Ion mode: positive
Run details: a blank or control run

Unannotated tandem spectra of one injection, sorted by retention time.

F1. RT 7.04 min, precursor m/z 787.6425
[115.0353, 4.7] [178.0528, 3.2] [184.0740, 100.0] [185.0781, 7.2] [264.2744, 4.3] [727.9415, 3.7] [729.9351, 3.4]

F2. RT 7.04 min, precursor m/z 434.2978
[86.0954, 5.1] [135.1003, 5.3] [184.0711, 23.1] [194.9406, 4.9] [196.9200, 4.6] [206.9246, 10.4] [237.9920, 12.6] [250.1245, 6.7]
[256.0033, 24.1] [262.2567, 6.4] [264.2704, 27.4] [274.0157, 8.1] [410.8120, 4.9] [411.9714, 5.6] [414.0838, 4.6] [425.3011, 39.6]
[425.8050, 22.8] [434.3038, 100.0]

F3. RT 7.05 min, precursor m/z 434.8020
[178.9587, 8.2] [184.0724, 32.2] [186.0296, 8.7] [195.0251, 10.0] [214.9388, 10.5] [237.0608, 9.2] [237.9957, 16.4] [256.0005, 18.9]
[264.2678, 26.9] [265.2670, 9.5] [273.0148, 9.7] [274.0040, 10.7] [284.8559, 8.4] [418.2830, 9.0] [425.2982, 100.0] [425.8023, 40.2]
[426.2983, 25.1] [434.8076, 77.5]

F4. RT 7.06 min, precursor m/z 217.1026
[133.9270, 30.6] [134.9297, 3.2] [135.9267, 11.9] [137.9253, 4.5] [151.9378, 13.8] [154.9917, 3.4] [168.9615, 3.2] [170.0839, 4.9]
[171.9431, 3.4] [173.9390, 3.4] [174.9498, 6.9] [175.9522, 4.7] [176.9603, 4.5] [193.9674, 6.5] [200.9641, 4.9] [217.1035, 100.0]

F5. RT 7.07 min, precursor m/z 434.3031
[135.1197, 4.0] [170.9103, 3.8] [184.0739, 22.1] [196.9320, 6.2] [237.9909, 13.0] [254.0094, 5.6] [256.0013, 11.6] [257.0016, 6.3]
[260.1147, 4.8] [264.2693, 19.3] [275.8030, 4.1] [424.2973, 3.6] [424.7965, 5.5] [425.3018, 85.5] [425.8049, 26.9] [426.3027, 11.8]
[426.8057, 5.3] [434.3084, 100.0]

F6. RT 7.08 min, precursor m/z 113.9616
[83.9359, 2.0] [90.9466, 54.2] [99.9448, 1.7] [100.9413, 21.2] [108.9549, 6.0] [113.9622, 100.0]

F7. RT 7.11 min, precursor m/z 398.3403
[115.9578, 100.0] [125.9901, 11.8] [130.0966, 18.8] [133.9682, 24.0] [167.9388, 11.2] [184.0708, 16.9] [229.9222, 24.5] [247.9335, 14.1]
[271.9301, 17.9] [295.9791, 16.7] [335.9956, 15.4] [346.9892, 21.5] [356.9938, 58.3] [365.9968, 12.9] [367.0004, 83.5] [376.9989, 79.5]
[378.0060, 13.5] [395.9651, 15.0]

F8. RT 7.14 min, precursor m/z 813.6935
[124.9985, 6.0] [184.0733, 100.0] [185.0774, 7.0] [813.6854, 32.8]

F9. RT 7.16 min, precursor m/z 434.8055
[86.0938, 5.9] [121.1000, 9.3] [159.9849, 5.9] [184.0441, 5.9] [184.0727, 31.5] [196.9284, 11.1] [217.9959, 6.4] [237.9952, 21.1]
[238.9898, 8.2] [239.0165, 6.8] [256.0029, 48.1] [264.2706, 17.5] [274.0111, 6.6] [386.9737, 5.9] [425.3040, 92.3] [425.8027, 47.6]
[426.3048, 17.5] [434.8075, 100.0]

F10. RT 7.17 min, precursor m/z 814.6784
[184.0731, 100.0] [185.0769, 5.5] [814.6888, 20.5]

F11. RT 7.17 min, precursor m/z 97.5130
[77.9970, 73.9] [87.0022, 100.0] [88.9494, 5.2] [96.0044, 14.0]

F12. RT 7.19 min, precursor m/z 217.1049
[131.9680, 4.4] [133.9232, 43.3] [151.9356, 13.3] [174.9532, 10.4] [184.9833, 3.6] [186.9692, 4.4] [191.1297, 5.6] [194.9600, 5.8]
[204.9203, 4.7] [211.9596, 4.0] [217.1058, 100.0]

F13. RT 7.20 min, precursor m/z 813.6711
[124.9979, 5.9] [184.0733, 100.0] [185.0748, 5.2]

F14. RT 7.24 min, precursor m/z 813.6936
[184.0731, 100.0] [185.0756, 5.1] [813.6844, 41.9]

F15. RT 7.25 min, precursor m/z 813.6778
[124.9984, 3.6] [184.0731, 100.0] [185.0757, 6.2] [813.6887, 51.0]

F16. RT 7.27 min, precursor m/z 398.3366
[113.9691, 23.5] [115.9578, 60.1] [133.9680, 41.4] [151.9800, 12.8] [184.0725, 20.8] [247.9321, 14.5] [254.9296, 10.1] [285.9562, 11.3]
[287.9371, 15.1] [289.9382, 9.2] [326.9829, 17.2] [346.9952, 48.5] [356.9942, 100.0] [357.9945, 18.7] [366.9983, 92.0] [367.9987, 22.5]
[376.9998, 46.6] [378.0086, 11.1]

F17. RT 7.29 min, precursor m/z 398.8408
[113.9627, 13.2] [115.9593, 100.0] [133.9704, 43.9] [226.9119, 9.0] [264.2701, 11.2] [325.9898, 8.8] [336.9930, 10.2] [345.9915, 13.0]
[346.9932, 59.1] [356.9915, 67.9] [357.9928, 25.1] [365.9909, 9.8] [367.0010, 99.0] [367.9995, 18.6] [377.0002, 76.9] [378.0002, 28.3]
[379.0045, 12.2] [395.9654, 9.6]

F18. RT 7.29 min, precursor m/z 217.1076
[116.9557, 6.7] [123.1171, 5.8] [133.9269, 30.4] [135.9308, 4.6] [146.9735, 5.6] [151.9341, 18.8] [153.9368, 4.2] [172.1176, 3.7]
[175.9973, 6.0] [178.9469, 4.6] [193.9507, 3.9] [193.9678, 9.3] [217.1046, 100.0]

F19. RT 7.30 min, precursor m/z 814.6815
[124.9983, 3.7] [184.0733, 100.0] [185.0770, 4.6] [814.6877, 14.3]

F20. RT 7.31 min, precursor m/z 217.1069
[83.0851, 4.3] [84.0517, 4.8] [128.9644, 5.7] [133.9282, 24.9] [134.9336, 4.8] [135.9261, 7.9] [145.0519, 4.3] [151.9402, 15.8]
[161.9342, 5.4] [166.9765, 5.0] [169.9448, 4.1] [173.9380, 5.0] [174.9531, 8.8] [176.1066, 5.4] [176.9453, 5.7] [193.9774, 5.4]
[208.8513, 5.0] [217.1060, 100.0]

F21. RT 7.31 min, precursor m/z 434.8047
[86.0937, 6.7] [104.1060, 6.8] [178.9187, 8.6] [184.0727, 28.0] [211.9745, 6.7] [225.0567, 6.0] [237.9738, 5.8] [237.9941, 16.4]
[256.0005, 44.2] [264.2639, 18.6] [420.2851, 6.4] [424.2878, 6.0] [424.8088, 12.2] [425.3010, 99.8] [425.8014, 55.8] [426.2989, 25.6]
[427.3031, 7.3] [434.8092, 100.0]

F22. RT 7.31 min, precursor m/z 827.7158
[86.0981, 5.8] [124.9979, 4.6] [182.0205, 4.3] [184.0742, 100.0] [185.0768, 7.5] [195.0092, 3.8] [295.0659, 4.7] [312.9006, 3.5]
[325.0053, 4.3] [385.1936, 4.8] [468.7712, 4.6] [522.2782, 4.4] [525.9464, 4.4] [542.2268, 4.7] [633.8826, 3.8] [730.3991, 4.2]
[824.6589, 7.5] [825.6815, 3.7]

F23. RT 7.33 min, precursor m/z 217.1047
[92.9003, 5.6] [132.0803, 6.6] [133.9282, 10.3] [135.9297, 3.9] [151.9369, 31.8] [152.9554, 3.5] [153.9415, 11.1] [171.9495, 5.0]
[174.9508, 7.4] [175.0844, 5.2] [191.9554, 4.5] [193.9523, 4.1] [195.9805, 5.8] [217.1043, 100.0]

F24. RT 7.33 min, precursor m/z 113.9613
[90.9463, 50.1] [99.9369, 2.3] [100.9420, 24.2] [108.9578, 10.1] [113.9624, 100.0]

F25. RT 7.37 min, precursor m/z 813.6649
[124.9985, 3.0] [184.0734, 100.0] [185.0772, 6.1]

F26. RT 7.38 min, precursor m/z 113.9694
[74.9363, 5.0] [90.9455, 100.0] [91.9455, 3.6] [100.9413, 65.9] [108.9567, 7.0]

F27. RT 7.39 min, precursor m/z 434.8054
[81.0258, 6.0] [86.0949, 9.7] [178.9181, 8.0] [184.0802, 14.0] [193.9250, 9.7] [196.9202, 7.8] [237.9933, 14.6] [256.0029, 42.6]
[260.1342, 8.6] [264.2704, 19.8] [355.1938, 7.3] [370.8949, 6.9] [424.3073, 12.3] [425.2992, 100.0] [425.5075, 6.5] [425.8048, 62.8]
[426.3016, 10.7] [434.8062, 63.0]

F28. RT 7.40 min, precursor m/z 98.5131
[74.9359, 5.8] [77.9974, 56.2] [82.9960, 16.7] [86.0060, 8.2] [87.0019, 100.0] [87.9999, 7.4] [96.0074, 83.8] [96.0525, 6.9]
[97.0042, 12.2]

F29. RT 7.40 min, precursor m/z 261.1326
[133.0996, 7.1] [164.9714, 7.1] [203.8887, 6.0] [219.1523, 5.4] [224.8822, 5.4] [244.1003, 4.3] [259.2764, 4.9] [261.1295, 100.0]

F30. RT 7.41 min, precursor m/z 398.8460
[74.9301, 10.1] [115.9572, 43.4] [133.9689, 30.1] [184.0762, 17.0] [264.2709, 12.6] [269.9309, 9.4] [325.9851, 8.5] [326.9855, 10.7]
[335.9922, 16.7] [346.9968, 7.2] [347.9840, 6.9] [356.0052, 12.5] [356.9974, 44.4] [357.9993, 10.9] [366.9994, 100.0] [367.9994, 19.2]
[377.0039, 56.8] [378.0054, 15.8]

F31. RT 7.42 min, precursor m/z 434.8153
[79.0510, 9.6] [135.1167, 9.4] [152.9032, 7.1] [179.8400, 7.5] [180.0488, 7.5] [184.0739, 53.4] [237.0706, 6.2] [237.9925, 19.2]
[256.0025, 48.5] [264.2653, 26.7] [265.2606, 6.4] [311.1672, 7.7] [354.8088, 6.8] [362.0513, 7.9] [370.2103, 10.5] [425.3004, 100.0]
[425.8018, 50.4] [426.3014, 10.7]

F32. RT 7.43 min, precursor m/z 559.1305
[209.0313, 4.6] [223.0604, 8.9] [242.8447, 4.4] [281.2918, 4.4] [299.0640, 4.3] [301.0588, 4.5] [356.0765, 5.8] [357.0685, 6.5]
[371.1026, 4.6] [371.7008, 4.2] [372.1105, 5.0] [374.0982, 6.2] [425.2970, 5.7] [433.3131, 8.5] [434.3072, 32.5] [435.3068, 6.3]
[529.7885, 6.2] [559.1343, 100.0]

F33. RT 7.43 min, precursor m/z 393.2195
[182.1473, 9.8] [184.0718, 29.6] [223.1216, 9.1] [236.8734, 9.1] [257.0802, 15.6] [307.1370, 23.8] [309.1476, 19.5] [311.1634, 32.9]
[312.1656, 21.5] [325.1411, 8.8] [327.1674, 23.8] [328.1686, 11.1] [329.1753, 100.0] [347.1934, 79.8] [352.2001, 10.7] [360.0391, 10.4]
[370.2033, 13.7] [371.2057, 14.7]

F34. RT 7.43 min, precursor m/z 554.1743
[184.0802, 9.2] [207.0342, 14.0] [209.0148, 10.9] [223.0647, 47.2] [225.0437, 22.6] [266.9984, 15.4] [281.0509, 24.0] [285.0064, 18.7]
[297.0795, 9.8] [299.0598, 11.2] [355.0704, 37.7] [356.0666, 16.5] [371.1026, 100.0] [372.1006, 46.1] [373.1081, 12.6] [409.1638, 10.3]
[426.3268, 16.8] [426.8213, 12.9]

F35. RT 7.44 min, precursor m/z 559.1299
[225.0405, 9.1] [237.9892, 6.1] [256.0077, 6.0] [281.0660, 4.6] [281.2994, 9.7] [282.2812, 4.9] [283.0479, 7.0] [299.0794, 4.8]
[357.0782, 5.4] [372.1043, 4.2] [373.1197, 6.1] [417.1577, 4.1] [434.3085, 36.9] [434.8100, 18.8] [435.3084, 4.8] [479.7552, 4.4]
[518.7668, 4.6] [559.1339, 100.0]

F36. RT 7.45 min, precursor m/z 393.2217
[154.9642, 11.7] [184.0729, 38.3] [187.0208, 10.2] [213.0340, 11.7] [249.0819, 10.2] [264.2685, 12.3] [303.1110, 14.2] [307.1415, 16.9]
[309.1639, 13.0] [311.1646, 24.4] [312.1678, 15.4] [327.1778, 34.6] [329.1787, 100.0] [330.1823, 13.5] [347.1846, 91.0] [348.1902, 22.6]
[365.2126, 12.6] [370.2110, 13.3]

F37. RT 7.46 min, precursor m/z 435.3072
[180.9124, 6.6] [184.0730, 16.2] [185.0746, 11.6] [196.9297, 28.6] [237.9916, 16.8] [256.0049, 46.2] [257.0010, 7.3] [264.2715, 19.4]
[265.2719, 6.6] [412.2536, 7.0] [424.3104, 7.1] [424.8068, 9.2] [425.3024, 100.0] [425.8025, 57.5] [426.8022, 7.7] [433.3282, 14.3]
[433.8032, 14.8] [435.3075, 35.0]

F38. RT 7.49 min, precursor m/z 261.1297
[74.9309, 6.6] [105.0698, 7.2] [159.9710, 5.9] [162.9903, 5.6] [163.9286, 5.3] [177.9925, 13.1] [185.1143, 8.8] [193.8340, 5.0]
[219.9443, 5.3] [241.0838, 6.6] [243.8432, 5.6] [261.1296, 100.0]

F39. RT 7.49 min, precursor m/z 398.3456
[74.9287, 18.1] [115.9579, 99.6] [133.9706, 28.6] [134.9733, 11.6] [177.9729, 12.2] [229.9185, 21.8] [245.9380, 12.5] [325.9836, 15.4]
[335.9840, 12.5] [336.9911, 24.9] [346.9905, 31.3] [356.9963, 45.8] [357.9928, 15.9] [366.9979, 93.0] [368.0030, 20.2] [368.9994, 14.1]
[376.9993, 100.0] [378.0034, 12.9]

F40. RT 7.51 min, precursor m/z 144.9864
[90.9426, 4.0] [103.9549, 3.8] [114.9618, 4.0] [121.9643, 100.0] [123.9611, 4.2] [131.9618, 43.1]

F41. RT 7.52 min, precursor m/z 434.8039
[86.0983, 5.9] [104.1041, 4.8] [184.0740, 22.2] [196.9297, 7.7] [237.9901, 10.5] [256.0015, 20.2] [264.2698, 22.6] [302.1832, 6.2]
[327.1713, 5.6] [405.2743, 5.1] [413.8100, 7.8] [424.3038, 6.7] [424.8161, 5.8] [425.3001, 98.3] [425.8036, 56.5] [426.2972, 12.1]
[426.8118, 10.8] [434.8051, 100.0]

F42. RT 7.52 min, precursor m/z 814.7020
[184.0738, 100.0] [185.0748, 3.5]

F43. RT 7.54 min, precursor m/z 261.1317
[84.9585, 5.7] [132.9626, 7.2] [133.9776, 8.9] [143.1027, 6.6] [168.9968, 5.5] [214.8956, 5.5] [220.1315, 5.5] [220.9849, 4.9]
[222.9417, 10.3] [235.0561, 6.6] [238.9720, 6.9] [258.7422, 7.2] [261.1315, 100.0]

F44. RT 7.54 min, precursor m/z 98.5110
[77.9957, 19.7] [78.9992, 8.3] [82.9945, 5.5] [86.0049, 4.1] [86.9784, 6.4] [87.0032, 100.0] [88.0050, 8.2] [96.0077, 48.7]
[97.0072, 11.2]

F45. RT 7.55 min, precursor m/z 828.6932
[86.0945, 9.6] [104.1059, 4.6] [124.9939, 3.2] [184.0742, 100.0] [185.0764, 10.9] [212.9458, 3.6] [241.0869, 3.5] [374.0031, 3.1]
[400.2917, 3.3] [613.6018, 4.3] [629.1562, 4.3] [666.3129, 3.6] [788.7771, 3.1] [826.6545, 3.9] [828.7016, 14.1]

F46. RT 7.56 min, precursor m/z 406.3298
[80.9709, 7.6] [83.0836, 11.4] [125.0016, 9.3] [151.9782, 8.7] [172.9911, 7.4] [184.0744, 100.0] [205.1523, 10.4] [260.8271, 8.4]
[264.2684, 46.6] [265.2693, 12.0] [289.7898, 10.9] [330.2858, 7.6] [359.9884, 7.6] [363.3001, 9.0] [378.1435, 7.9] [398.3451, 9.0]
[398.8419, 20.2] [406.3271, 22.1]

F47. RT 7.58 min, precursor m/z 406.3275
[124.9968, 9.8] [129.9848, 13.1] [134.9689, 11.1] [135.0596, 9.1] [152.9774, 11.1] [179.0105, 9.4] [184.0729, 100.0] [185.0733, 17.5]
[196.1125, 10.1] [233.8588, 9.4] [264.2626, 25.2] [265.2755, 21.9] [286.7076, 12.8] [333.0558, 11.1] [337.1873, 11.1] [340.1769, 10.4]
[398.8503, 10.4] [406.3274, 46.8]

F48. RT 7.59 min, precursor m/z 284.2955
[89.0335, 8.7] [105.0275, 6.5] [133.0903, 9.7] [167.9446, 5.8] [177.0583, 6.8] [203.9678, 10.0] [204.8896, 8.1] [218.8660, 5.2]
[219.8726, 15.5] [230.9498, 9.0] [231.9011, 6.5] [232.8944, 5.5] [242.8820, 5.2] [249.0480, 9.7] [252.1407, 8.4] [261.0536, 12.9]
[284.2964, 100.0]

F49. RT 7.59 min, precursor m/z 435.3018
[162.8951, 10.8] [170.9134, 11.0] [180.9075, 11.0] [184.0754, 19.8] [194.9314, 9.0] [196.9279, 11.5] [237.9947, 17.5] [256.0064, 21.6]
[264.2686, 25.5] [265.2774, 14.7] [274.0153, 8.7] [341.1633, 7.1] [424.7976, 10.4] [425.2992, 100.0] [425.7955, 43.5] [426.2979, 18.2]
[433.3087, 14.7] [435.3078, 65.5]

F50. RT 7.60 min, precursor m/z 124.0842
[90.9463, 16.0] [97.0745, 3.2] [99.9474, 32.7] [100.9369, 2.8] [101.9463, 2.8] [102.9546, 2.5] [107.9557, 3.0] [108.9541, 3.6]
[109.9426, 4.3] [112.0165, 4.0] [113.9632, 74.1] [114.0501, 3.7] [114.9622, 8.3] [115.9425, 20.4] [115.9614, 18.5] [116.9713, 3.0]
[124.0863, 100.0]

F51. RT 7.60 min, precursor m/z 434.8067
[98.9871, 7.5] [141.9564, 9.8] [157.0163, 6.9] [184.0722, 24.0] [196.9353, 6.7] [223.0968, 8.5] [235.9959, 7.5] [237.9992, 16.5]
[240.0119, 6.7] [254.0112, 8.9] [256.0033, 32.1] [264.2704, 25.8] [265.2805, 7.3] [414.3237, 10.8] [424.3042, 13.4] [425.2990, 85.6]
[425.8038, 48.2] [434.8063, 100.0]

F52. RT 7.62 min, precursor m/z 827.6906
[184.0734, 100.0] [185.0736, 3.8] [447.0723, 3.2] [524.6300, 3.2] [825.4902, 4.8] [827.7001, 28.9]

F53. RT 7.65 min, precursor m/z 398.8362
[74.9297, 14.1] [115.9595, 70.0] [133.9691, 21.1] [184.0752, 20.8] [247.9322, 28.4] [264.2665, 18.7] [286.9749, 14.7] [325.9820, 18.7]
[346.9927, 29.3] [356.9950, 58.4] [358.0042, 18.3] [366.0127, 15.3] [366.9974, 77.4] [367.9922, 16.2] [376.0017, 25.7] [377.0009, 100.0]
[377.9986, 13.5] [393.9687, 14.7]

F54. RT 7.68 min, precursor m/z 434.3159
[156.9803, 5.2] [169.9135, 5.4] [170.9165, 8.9] [171.9720, 6.8] [184.0747, 22.3] [196.9317, 19.5] [206.9241, 6.8] [237.9955, 9.2]
[256.0059, 13.9] [264.2637, 26.1] [302.1780, 7.1] [339.3118, 5.7] [377.2457, 6.1] [410.2093, 5.6] [411.0681, 5.9] [425.2999, 100.0]
[425.8016, 58.5] [426.3069, 13.4]

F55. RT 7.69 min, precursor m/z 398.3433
[92.9430, 10.6] [115.9583, 100.0] [133.9699, 35.0] [184.0715, 41.0] [245.9366, 8.6] [247.9332, 12.5] [309.9489, 11.4] [328.2299, 8.8]
[335.9893, 13.9] [336.9912, 8.8] [346.9915, 17.6] [347.9941, 12.1] [356.9933, 51.9] [357.9932, 9.2] [366.9981, 81.0] [367.9984, 19.0]
[376.9994, 80.8] [378.0021, 9.0]

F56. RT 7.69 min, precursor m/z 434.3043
[81.0657, 6.9] [124.9957, 9.1] [166.0683, 8.2] [170.9160, 11.0] [184.0739, 18.1] [194.9547, 5.6] [237.9937, 11.0] [256.0033, 33.8]
[264.2642, 23.3] [265.2758, 7.6] [274.0096, 8.4] [365.2093, 5.6] [377.3855, 6.2] [424.3079, 9.9] [425.3057, 55.7] [425.8004, 15.7]
[430.3045, 5.6] [434.3044, 100.0]

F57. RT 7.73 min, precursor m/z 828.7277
[184.0718, 100.0] [185.0776, 9.7]

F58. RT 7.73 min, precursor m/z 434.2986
[86.0933, 13.0] [98.9835, 10.2] [121.1058, 9.2] [172.9945, 8.4] [184.0739, 41.7] [214.9383, 11.2] [237.9915, 9.7] [238.0080, 8.4]
[254.0113, 12.0] [256.0038, 65.4] [257.0100, 11.7] [264.2691, 65.9] [267.8569, 9.9] [420.2927, 10.7] [424.3001, 18.6] [425.2493, 8.4]
[425.3004, 100.0] [425.8008, 61.1]

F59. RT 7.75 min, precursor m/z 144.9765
[121.9640, 100.0] [131.9616, 46.8] [144.9798, 15.4]

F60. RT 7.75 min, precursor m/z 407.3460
[97.1000, 5.3] [109.1025, 7.7] [121.0687, 6.0] [184.0736, 100.0] [259.1890, 4.8] [262.2585, 5.8] [264.2327, 10.1] [264.2686, 50.9]
[265.2497, 6.4] [265.2749, 10.6] [296.0181, 5.0] [356.3045, 5.0] [363.8016, 4.8] [368.3847, 4.7] [391.2747, 5.5] [398.3386, 15.5]
[398.3736, 6.6] [398.8536, 5.2]

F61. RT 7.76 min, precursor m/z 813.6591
[124.9967, 4.7] [184.0735, 100.0] [185.0760, 6.6]

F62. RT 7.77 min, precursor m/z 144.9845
[119.9725, 3.1] [121.9652, 100.0] [123.9622, 4.0] [131.9611, 40.3] [140.9474, 3.2] [144.9805, 37.1]

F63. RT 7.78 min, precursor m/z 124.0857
[90.9467, 21.0] [94.0294, 6.7] [98.9377, 7.0] [99.9471, 26.4] [107.9487, 7.0] [109.9415, 12.2] [113.9471, 11.9] [113.9641, 22.5]
[115.9611, 7.3] [124.0867, 100.0]

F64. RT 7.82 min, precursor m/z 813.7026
[124.9976, 4.3] [184.0733, 100.0] [185.0767, 7.8]

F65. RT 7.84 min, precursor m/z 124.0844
[90.9458, 4.0] [99.9238, 7.0] [99.9477, 22.2] [106.0578, 7.0] [107.0481, 4.6] [109.9436, 8.6] [113.9634, 13.2] [114.9637, 11.0]
[115.9428, 4.6] [117.9574, 4.6] [124.0863, 100.0]

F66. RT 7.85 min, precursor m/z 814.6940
[184.0731, 100.0] [185.0761, 6.0] [814.6895, 20.0]

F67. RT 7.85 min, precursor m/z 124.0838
[74.9315, 3.4] [80.0524, 6.0] [90.9474, 7.5] [91.9454, 4.4] [99.9476, 9.7] [100.9429, 3.1] [110.9430, 3.2] [112.0222, 4.8]
[113.9609, 20.4] [114.9620, 11.4] [115.9613, 3.1] [124.0859, 100.0]

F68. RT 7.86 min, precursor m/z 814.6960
[124.9990, 3.7] [184.0735, 100.0] [185.0775, 7.6] [814.6926, 22.7]

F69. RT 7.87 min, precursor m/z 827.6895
[182.9538, 3.5] [184.0730, 100.0] [185.0746, 6.9] [348.3556, 3.7] [370.1081, 3.0] [394.3529, 3.7] [434.7957, 3.5] [462.7728, 3.3]
[479.2588, 3.2] [487.0094, 3.2] [579.8308, 4.5] [667.4635, 3.7] [682.9690, 3.6] [698.6447, 3.1] [810.5330, 3.1] [827.6987, 27.0]

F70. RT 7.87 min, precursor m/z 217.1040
[129.9801, 3.9] [133.9271, 23.3] [134.9273, 4.5] [135.9217, 3.3] [145.0860, 3.5] [149.0815, 3.5] [151.9369, 11.5] [159.0729, 3.5]
[162.1256, 5.0] [174.9200, 5.4] [174.9524, 11.5] [192.9691, 8.2] [217.1043, 100.0]

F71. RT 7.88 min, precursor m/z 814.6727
[124.9974, 3.4] [184.0733, 100.0] [185.0773, 6.4]

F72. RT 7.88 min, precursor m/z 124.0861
[83.0590, 4.6] [90.9370, 6.2] [99.9473, 11.2] [107.9496, 4.3] [108.9442, 4.3] [113.9597, 19.6] [114.9762, 21.2] [115.9620, 4.8]
[116.9442, 4.8] [119.9467, 3.9] [124.0867, 100.0]

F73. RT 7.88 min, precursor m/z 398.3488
[115.9586, 27.7] [131.0820, 39.5] [133.9708, 29.5] [134.1134, 10.3] [184.0707, 13.6] [228.9085, 10.9] [260.9172, 10.6] [264.2757, 20.3]
[335.9985, 9.7] [337.0040, 12.4] [345.9986, 14.5] [346.9919, 12.1] [356.9970, 12.7] [366.9988, 100.0] [367.0315, 13.3] [367.9964, 30.7]
[376.9982, 40.7] [378.7713, 10.3]

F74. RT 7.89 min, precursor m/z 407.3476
[95.0872, 10.9] [104.1040, 7.7] [115.9573, 6.5] [166.0548, 6.3] [177.1750, 8.2] [184.0747, 100.0] [185.0742, 15.0] [217.7894, 6.5]
[226.9996, 7.5] [264.2703, 54.5] [265.2749, 11.6] [315.9822, 6.5] [335.7687, 7.5] [338.2138, 8.2] [355.1944, 8.2] [382.1365, 8.0]
[386.0030, 8.7] [398.3340, 15.3]
